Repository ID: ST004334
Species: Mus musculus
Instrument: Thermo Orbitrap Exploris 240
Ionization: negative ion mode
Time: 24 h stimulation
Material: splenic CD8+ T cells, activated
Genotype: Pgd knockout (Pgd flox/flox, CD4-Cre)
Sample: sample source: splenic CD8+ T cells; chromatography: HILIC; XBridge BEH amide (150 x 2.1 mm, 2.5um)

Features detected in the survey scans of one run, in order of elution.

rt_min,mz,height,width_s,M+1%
5.15,89.015,4.1e4,57,-
5.18,125.946,2.8e5,15,-
5.18,144.970,2.8e5,15,-
5.20,195.976,5.2e5,4,-
5.20,74.940,3.5e5,23,-
5.20,168.067,2.9e5,10,-
5.20,197.973,2.4e5,15,-
5.25,125.900,7.4e5,7,-
5.25,98.967,6.9e5,6,-
5.25,116.004,1.6e5,62,-
5.25,86.000,4.0e4,72,-
5.27,89.970,7.0e5,10,-
5.30,125.900,7.5e5,56,-
5.38,200.932,1.5e5,90,-
5.38,202.929,7.1e4,80,-
5.43,98.967,7.6e5,17,1
5.45,198.935,1.1e5,82,-
5.49,125.947,6.0e5,19,-
5.49,74.940,4.9e5,17,-
5.49,265.041,5.4e4,40,-
5.52,263.044,1.8e5,39,-
5.56,227.067,4.9e4,39,-
5.56,206.040,4.3e4,54,-
5.58,123.949,6.8e5,9,-
5.62,197.973,7.7e5,21,-
5.62,108.920,4.0e5,25,-
5.65,249.063,8.7e4,47,11
5.67,125.947,7.2e5,10,-
5.69,106.923,4.0e5,27,-
5.69,150.056,1.0e5,60,-
5.71,166.051,4.4e4,57,-
5.73,204.043,1.5e5,55,8
5.75,125.947,7.5e5,10,-
5.75,72.944,6.4e4,6,-
5.77,123.949,7.7e5,13,-
5.77,108.920,4.3e5,8,-
5.79,168.067,6.8e5,62,8
5.83,74.940,5.6e5,11,-
5.92,132.868,7.7e5,64,-
5.96,108.920,4.5e5,13,-
6.02,106.923,4.5e5,20,-
6.06,89.024,5.6e5,10,-
6.23,89.024,5.7e5,20,-
6.23,108.920,5.2e5,15,-
6.27,127.944,2.9e5,57,-
6.31,74.940,6.6e5,25,-
6.31,106.923,5.3e5,17,-
6.35,127.944,3.1e5,5,-
6.39,106.923,5.6e5,5,-
6.43,89.024,5.6e5,7,-
6.45,74.940,6.6e5,5,-
6.45,108.920,5.8e5,5,-
6.47,192.067,5.4e5,77,-
6.58,108.920,6.4e5,7,-
6.61,293.176,5.0e4,26,17
6.65,74.940,7.5e5,16,-
6.65,127.944,3.9e5,22,-
6.67,108.920,6.7e5,6,-
6.71,192.067,7.6e5,14,-
6.73,301.052,7.9e4,22,-
6.77,108.920,7.6e5,6,-
6.77,277.007,1.7e5,19,8
6.79,72.944,1.1e5,5,-
6.81,241.031,2.5e5,15,7
6.83,320.102,5.3e5,5,31
6.83,293.645,7.3e4,4,-
6.85,127.944,6.0e5,8,-
6.85,333.092,4.5e5,4,38
6.85,641.212,2.3e5,5,36
6.85,667.191,1.3e5,4,37
6.85,487.151,1.1e5,5,58
6.85,228.043,1.1e5,7,-
6.85,582.378,8.6e4,5,-
6.85,227.691,7.7e4,9,-
6.85,160.044,7.1e4,10,-
6.85,74.025,6.3e4,6,-
6.85,242.176,5.8e4,4,-
6.85,255.114,4.9e4,4,-
6.85,171.103,4.3e4,10,-
6.85,230.040,4.2e4,4,-
6.87,178.950,4.1e5,48,-
6.87,435.251,3.7e5,5,21
6.87,556.318,3.4e5,4,28
6.87,448.306,3.3e5,4,22
6.87,409.235,2.9e5,5,20
6.87,480.309,1.9e5,4,-
6.87,267.091,1.7e5,6,-
6.87,457.236,1.6e5,5,25
6.87,484.283,1.2e5,4,-
6.87,554.347,1.2e5,4,-
6.87,433.235,8.5e4,4,-
6.87,272.124,7.2e4,5,-
6.87,514.285,7.0e4,4,-
6.87,544.318,6.9e4,4,-
6.87,305.097,6.5e4,11,-
6.87,481.236,6.3e4,5,-
6.87,483.251,6.2e4,5,-
6.87,508.122,5.8e4,4,-
6.87,478.294,5.8e4,4,-
6.87,437.267,5.7e4,5,-
6.87,459.251,4.8e4,4,-
6.87,341.072,4.2e4,5,-
6.87,289.120,3.8e4,3,-
6.88,326.487,1.1e5,24,-
6.88,134.061,9.5e4,4,-
6.88,407.220,9.0e4,5,-
6.88,406.989,4.2e4,18,-
6.88,328.983,3.4e4,21,-
6.88,412.980,3.4e4,30,-
6.90,158.082,1.9e5,7,6
6.90,435.488,1.4e5,21,-
6.90,70.948,1.0e5,4,-
6.90,274.483,8.3e4,21,-
6.90,227.693,7.5e4,18,-
6.90,413.979,7.4e4,29,-
6.90,140.973,6.4e4,14,-
6.90,380.488,6.0e4,29,-
6.90,598.493,6.0e4,17,-
6.90,693.336,5.7e4,39,29
6.90,569.994,4.7e4,28,-
6.90,196.973,4.6e4,29,-
6.90,480.655,4.3e4,6,-
6.90,459.993,3.8e4,24,-
6.90,676.334,3.5e4,20,-
6.92,252.974,2.3e5,33,-
6.92,411.982,2.1e5,31,-
6.92,381.486,1.4e5,21,-
6.92,352.987,1.3e5,33,-
6.92,517.989,1.3e5,33,35
6.92,304.978,1.2e5,24,-
6.92,181.051,1.0e5,9,-
6.92,542.494,6.1e4,31,-
6.92,142.977,6.0e4,11,-
6.92,543.492,6.0e4,36,-
6.92,568.995,5.6e4,24,-
6.92,439.482,5.5e4,14,34
6.92,195.982,4.5e4,21,-
6.92,676.999,3.8e4,17,-
6.92,445.986,3.3e4,15,-
6.94,199.970,5.9e5,31,-
6.94,331.480,5.2e5,20,-
6.94,327.486,4.8e5,18,-
6.94,355.983,4.6e5,20,-
6.94,460.992,4.3e5,31,41
6.94,302.981,3.5e5,23,-
6.94,305.977,3.2e5,27,-
6.94,357.980,2.7e5,25,-
6.94,466.983,1.9e5,22,-
6.94,353.986,1.8e5,20,-
6.94,499.656,1.7e5,12,10
6.94,384.482,1.4e5,17,-
6.94,437.485,1.2e5,18,-
6.94,231.953,1.2e5,55,-
6.94,202.079,1.1e5,23,14
6.94,695.333,1.0e5,29,-
6.94,695.999,1.0e5,12,-
6.94,500.987,9.1e4,16,-
6.94,233.950,8.3e4,36,-
6.94,595.498,8.1e4,17,-
6.94,696.664,8.0e4,11,-
6.94,333.477,7.4e4,17,-
6.94,838.672,7.1e4,14,103
6.94,514.994,6.7e4,21,-
6.94,492.486,6.4e4,30,-
6.94,428.318,4.9e4,12,-
6.94,692.670,4.5e4,17,35
6.94,622.998,4.3e4,17,-
6.94,599.492,4.0e4,17,-
6.94,194.976,3.9e4,28,-
6.94,330.980,3.8e4,17,-
6.94,697.996,3.8e4,12,-
6.94,182.002,3.5e4,48,-
6.94,567.997,3.4e4,20,-
6.95,462.989,6.4e5,33,33
6.95,354.984,6.3e5,25,-
6.95,358.978,2.9e5,17,-
6.95,146.967,2.7e5,25,-
6.95,332.479,2.4e5,24,-
6.95,382.485,2.1e5,20,-
6.95,498.324,2.0e5,15,14
6.95,383.483,2.0e5,20,-
6.95,408.986,1.9e5,15,-
6.95,436.487,1.6e5,22,-
6.95,300.984,1.6e5,24,-
6.95,490.489,1.3e5,34,-
6.95,488.492,1.3e5,22,-
6.95,836.010,1.2e5,31,62
6.95,176.039,1.2e5,11,-
6.95,438.484,9.6e4,18,-
6.95,434.490,9.2e4,18,-
6.95,496.993,9.2e4,17,17
6.95,516.990,9.1e4,28,-
6.95,596.496,9.1e4,18,-
6.95,840.004,8.8e4,14,32
6.95,837.341,8.6e4,12,23
6.95,597.495,8.0e4,17,-
6.95,385.480,7.6e4,20,-
6.95,405.991,7.6e4,34,-
6.95,146.028,7.5e4,11,-
6.95,570.993,5.8e4,20,59
